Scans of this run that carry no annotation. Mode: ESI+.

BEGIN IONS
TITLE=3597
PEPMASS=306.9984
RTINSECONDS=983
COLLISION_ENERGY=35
261.1273 3
265.8904 100
END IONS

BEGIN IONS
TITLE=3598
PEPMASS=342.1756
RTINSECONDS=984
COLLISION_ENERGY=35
163.0161 100
226.1426 5
274.0344 16
296.0435 2
297.0449 2
323.3744 7
326.1081 5
326.9539 3
END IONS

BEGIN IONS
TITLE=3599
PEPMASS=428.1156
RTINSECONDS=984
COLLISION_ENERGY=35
148.0049 14
201.9779 2
209.0303 7
219.1306 16
221.0201 2
245.1363 4
249.0245 33
267.0830 14
299.0271 100
338.1121 12
348.1008 15
353.0890 9
378.1603 11
396.0210 16
END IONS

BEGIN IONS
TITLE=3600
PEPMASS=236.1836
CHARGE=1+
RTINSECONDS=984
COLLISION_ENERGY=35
86.1190 99
87.1087 49
151.0886 6
166.1216 100
221.1113 5
END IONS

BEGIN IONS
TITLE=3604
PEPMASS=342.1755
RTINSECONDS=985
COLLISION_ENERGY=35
117.0927 24
163.0243 89
273.9759 10
295.9902 2
301.0090 2
323.3322 9
324.6600 100
326.1637 4
327.0489 2
END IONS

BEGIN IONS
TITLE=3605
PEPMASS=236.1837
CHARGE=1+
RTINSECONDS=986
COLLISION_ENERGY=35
151.1389 11
166.0810 100
221.0685 2
END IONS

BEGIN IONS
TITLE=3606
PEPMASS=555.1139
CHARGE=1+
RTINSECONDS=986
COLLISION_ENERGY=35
322.0958 7
332.0576 4
425.1057 100
426.1129 16
479.0927 12
480.1932 3
END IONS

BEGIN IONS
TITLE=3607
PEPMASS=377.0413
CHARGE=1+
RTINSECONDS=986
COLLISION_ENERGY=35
307.9312 37
308.9770 100
333.0526 3
END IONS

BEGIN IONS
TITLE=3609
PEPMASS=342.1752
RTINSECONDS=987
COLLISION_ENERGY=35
117.1235 29
162.9313 100
180.0738 2
273.9515 13
296.0907 3
324.1979 33
324.8138 92
326.0787 3
326.9400 3
END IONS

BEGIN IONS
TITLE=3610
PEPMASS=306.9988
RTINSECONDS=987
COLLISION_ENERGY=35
130.1004 6
242.7285 3
261.0132 4
263.0252 3
265.9413 100
275.7616 5
278.9338 2
279.9821 4
289.1160 4
END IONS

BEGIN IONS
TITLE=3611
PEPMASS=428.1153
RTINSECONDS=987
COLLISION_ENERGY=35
148.1426 13
202.0397 2
208.9667 6
219.1845 22
221.0968 3
245.0378 5
249.0268 35
267.0600 16
299.0123 100
338.0341 19
348.1849 15
353.1297 10
377.9797 16
396.1444 18
410.1802 3
END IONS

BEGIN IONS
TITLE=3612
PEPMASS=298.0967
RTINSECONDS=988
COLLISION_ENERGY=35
136.0859 100
163.0174 6
END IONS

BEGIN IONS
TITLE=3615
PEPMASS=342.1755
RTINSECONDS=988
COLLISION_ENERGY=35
117.1534 31
163.0215 100
274.0140 10
323.7285 17
324.6813 98
END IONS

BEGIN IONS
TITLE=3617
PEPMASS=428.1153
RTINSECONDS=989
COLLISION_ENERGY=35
148.0268 12
202.0398 2
209.0871 7
219.1918 21
221.0238 3
245.0648 3
249.0266 34
266.9555 14
299.0375 100
321.1682 3
338.0294 15
348.0992 14
353.1123 8
378.0089 13
396.0100 14
END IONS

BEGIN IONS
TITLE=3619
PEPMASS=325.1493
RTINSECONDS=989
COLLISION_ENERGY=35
211.9896 3
268.1859 100
269.1527 50
278.9759 11
282.0168 2
296.7216 3
308.9382 4
END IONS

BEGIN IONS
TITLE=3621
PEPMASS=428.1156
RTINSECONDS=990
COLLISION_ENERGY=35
148.0892 10
202.1609 3
208.9724 8
219.2243 18
221.1570 3
245.1177 4
248.9741 35
267.1095 11
298.9829 100
321.1139 4
338.0753 16
348.1177 15
353.1447 10
377.9434 16
396.0775 13
END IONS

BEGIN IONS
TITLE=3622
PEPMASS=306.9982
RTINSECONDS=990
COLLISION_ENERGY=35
130.1670 2
261.0764 4
265.8911 100
289.0381 3
END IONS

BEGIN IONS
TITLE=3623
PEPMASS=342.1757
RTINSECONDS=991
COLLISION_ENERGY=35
99.0758 2
117.1530 32
162.9725 100
179.1806 2
252.1448 4
253.1497 3
271.9545 2
274.0758 55
279.2581 3
287.8514 2
295.9945 10
299.9791 2
300.9244 9
305.7476 2
308.0614 4
318.7917 3
324.0024 47
324.7818 89
325.9969 46
327.0775 21
332.7355 12
END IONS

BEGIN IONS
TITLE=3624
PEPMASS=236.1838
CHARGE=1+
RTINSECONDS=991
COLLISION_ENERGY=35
87.1156 49
151.0959 7
166.2018 100
221.2084 5
END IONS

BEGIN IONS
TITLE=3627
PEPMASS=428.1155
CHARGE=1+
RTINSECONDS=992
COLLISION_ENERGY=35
148.1117 11
202.0481 2
209.0197 6
219.1197 19
221.0123 3
245.0800 4
249.0226 36
267.0131 14
298.9719 100
321.1101 3
338.0309 16
348.1309 15
353.0993 7
378.0048 15
396.1005 15
END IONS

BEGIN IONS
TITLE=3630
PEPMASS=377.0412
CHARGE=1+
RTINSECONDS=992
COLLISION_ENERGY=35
307.9329 31
308.9772 100
END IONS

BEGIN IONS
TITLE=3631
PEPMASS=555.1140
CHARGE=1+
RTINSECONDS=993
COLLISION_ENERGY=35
322.0569 6
332.0888 4
425.0690 100
426.0497 19
479.0129 11
480.1368 3
END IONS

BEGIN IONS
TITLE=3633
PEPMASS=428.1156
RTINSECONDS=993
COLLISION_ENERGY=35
147.9803 12
202.1174 2
208.9756 8
219.1676 22
221.0649 3
245.1573 5
248.9756 41
267.0447 14
299.1015 100
321.0806 3
338.0368 15
348.2180 17
353.0624 9
377.4314 2
378.0496 17
396.0783 15
END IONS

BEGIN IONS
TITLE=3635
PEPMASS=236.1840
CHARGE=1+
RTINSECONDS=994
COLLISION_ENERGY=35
86.1115 95
87.0960 56
151.1724 10
166.1892 100
221.0749 5
END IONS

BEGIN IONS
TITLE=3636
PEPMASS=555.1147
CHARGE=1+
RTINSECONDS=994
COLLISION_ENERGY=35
322.0519 6
332.0436 5
425.0674 100
426.0737 19
479.0759 12
480.1619 3
END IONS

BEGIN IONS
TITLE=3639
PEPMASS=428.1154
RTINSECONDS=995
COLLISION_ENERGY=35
148.1383 11
196.0029 2
202.0524 2
209.0371 8
219.0839 18
221.1670 2
245.1383 4
249.0981 40
266.9738 14
298.9974 100
321.0657 3
338.0428 18
339.0298 3
348.0824 17
350.9226 2
353.1036 7
377.9743 18
396.0602 15
END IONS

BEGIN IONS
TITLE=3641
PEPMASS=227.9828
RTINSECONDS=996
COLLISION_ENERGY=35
88.1210 2
116.1380 3
133.0207 3
155.8470 3
165.1129 3
166.0617 3
179.9763 4
182.0552 11
183.1492 9
183.9934 3
186.9940 100
191.1919 3
198.2069 2
200.0264 6
204.8691 4
207.0452 3
210.2347 16
211.1234 10
217.9906 3
219.1753 3
END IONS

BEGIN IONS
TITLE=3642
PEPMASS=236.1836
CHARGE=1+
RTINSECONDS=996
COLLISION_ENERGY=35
151.1376 9
166.1281 100
221.0956 3
END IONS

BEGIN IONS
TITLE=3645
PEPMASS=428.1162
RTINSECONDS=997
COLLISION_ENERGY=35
148.1196 12
196.0663 4
202.0729 2
208.9976 9
219.1006 19
221.1168 3
245.1276 4
249.0410 39
267.0172 15
299.0370 100
312.1729 2
321.0589 3
337.9462 17
339.0947 5
348.1022 14
353.0646 4
378.0151 16
396.0643 15
409.9522 2
END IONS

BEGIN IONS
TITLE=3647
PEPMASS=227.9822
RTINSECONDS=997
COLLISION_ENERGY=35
97.1358 2
130.1742 2
144.1408 3
144.9820 3
155.8781 3
166.0533 8
172.1752 8
180.0078 8
182.0413 14
183.0111 10
184.0626 12
187.0789 100
197.2383 5
198.2463 5
199.2507 5
200.0384 5
204.9264 11
206.8834 4
207.8307 3
209.2115 13
210.1463 29
211.1129 8
212.0592 5
213.1384 4
215.7705 2
END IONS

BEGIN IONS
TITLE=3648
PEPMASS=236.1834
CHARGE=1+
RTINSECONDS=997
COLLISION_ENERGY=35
86.1195 88
87.1204 51
151.1782 7
166.0872 100
221.1111 3
END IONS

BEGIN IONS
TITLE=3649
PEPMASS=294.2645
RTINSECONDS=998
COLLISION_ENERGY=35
173.0790 3
249.0381 100
251.1207 3
253.0135 9
275.9653 7
280.0313 3
END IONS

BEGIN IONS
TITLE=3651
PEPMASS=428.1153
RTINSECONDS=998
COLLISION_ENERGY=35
148.0826 11
195.9446 3
202.0968 2
209.0007 6
219.2046 20
221.1189 3
245.0712 6
249.0193 39
266.9204 15
299.0108 100
321.1186 3
338.0231 18
339.1030 7
348.0848 16
353.0097 4
377.9865 18
396.1586 12
END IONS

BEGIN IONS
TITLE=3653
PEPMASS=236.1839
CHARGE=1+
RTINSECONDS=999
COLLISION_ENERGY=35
86.1068 91
87.1201 56
151.1426 8
166.1189 100
218.1597 3
221.0327 3
END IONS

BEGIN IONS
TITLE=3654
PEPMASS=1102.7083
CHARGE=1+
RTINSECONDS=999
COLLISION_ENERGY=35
339.2661 4
391.3886 3
485.3795 18
486.4054 18
487.3311 5
504.4390 3
505.2643 3
514.2896 4
536.1390 3
599.3740 5
607.3901 7
608.3319 10
617.7046 2
632.5485 3
647.2592 20
648.3336 22
665.2688 62
666.2888 100
745.6159 2
778.3019 3
835.5068 5
875.9143 2
876.5275 2
891.4518 3
892.5155 14
893.4209 7
971.4238 9
1043.3716 2
1044.5095 22
1074.6523 4
1084.5100 43
1085.2290 3
END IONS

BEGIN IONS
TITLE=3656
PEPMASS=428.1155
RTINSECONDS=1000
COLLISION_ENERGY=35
148.1033 9
196.0838 3
202.0469 2
209.0728 6
219.0985 22
245.1353 4
249.1507 29
266.9942 11
299.0380 100
321.0833 2
338.0328 15
339.1193 8
348.1177 13
353.0437 4
378.0553 10
396.0831 11
END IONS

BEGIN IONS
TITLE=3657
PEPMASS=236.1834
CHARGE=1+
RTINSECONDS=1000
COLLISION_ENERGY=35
86.1148 94
151.0307 9
166.1631 100
221.1963 4
END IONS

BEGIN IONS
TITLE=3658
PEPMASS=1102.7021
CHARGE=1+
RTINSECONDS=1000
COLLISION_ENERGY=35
311.0909 3
339.2002 15
357.2612 3
391.3237 5
392.3323 2
485.2802 12
486.2577 25
487.1092 3
504.2089 4
505.1463 4
515.1234 4
535.5538 2
537.4005 3
598.2195 3
599.3817 4
608.2122 9
632.5290 4
633.3776 5
637.8520 2
647.4255 25
648.3929 26
665.2708 62
666.3170 100
745.4880 2
746.3724 10
834.2345 5
835.3285 4
860.3340 2
875.6057 2
892.5493 13
893.5248 10
971.4863 9
1043.6597 9
1044.4087 24
1084.0398 10
1084.6460 55
END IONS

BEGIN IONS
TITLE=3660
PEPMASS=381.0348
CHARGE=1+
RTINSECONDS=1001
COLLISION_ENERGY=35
247.0636 4
312.0085 35
312.9726 100
363.1313 2
END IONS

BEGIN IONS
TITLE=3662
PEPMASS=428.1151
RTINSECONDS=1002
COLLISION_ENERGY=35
148.1593 5
195.9066 2
209.0636 4
219.2064 26
245.0922 2
249.0247 21
266.8789 6
298.9708 100
338.0338 11
339.0493 8
348.0782 11
353.0152 5
378.0555 7
396.1128 6
END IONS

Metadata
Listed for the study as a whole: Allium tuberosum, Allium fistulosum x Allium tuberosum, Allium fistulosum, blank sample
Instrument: LTQ-FT (Thermo Fisher Scientific)
This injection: organism: Allium fistulosum; cultivar: Nissatonegi; tissue: leaf
Data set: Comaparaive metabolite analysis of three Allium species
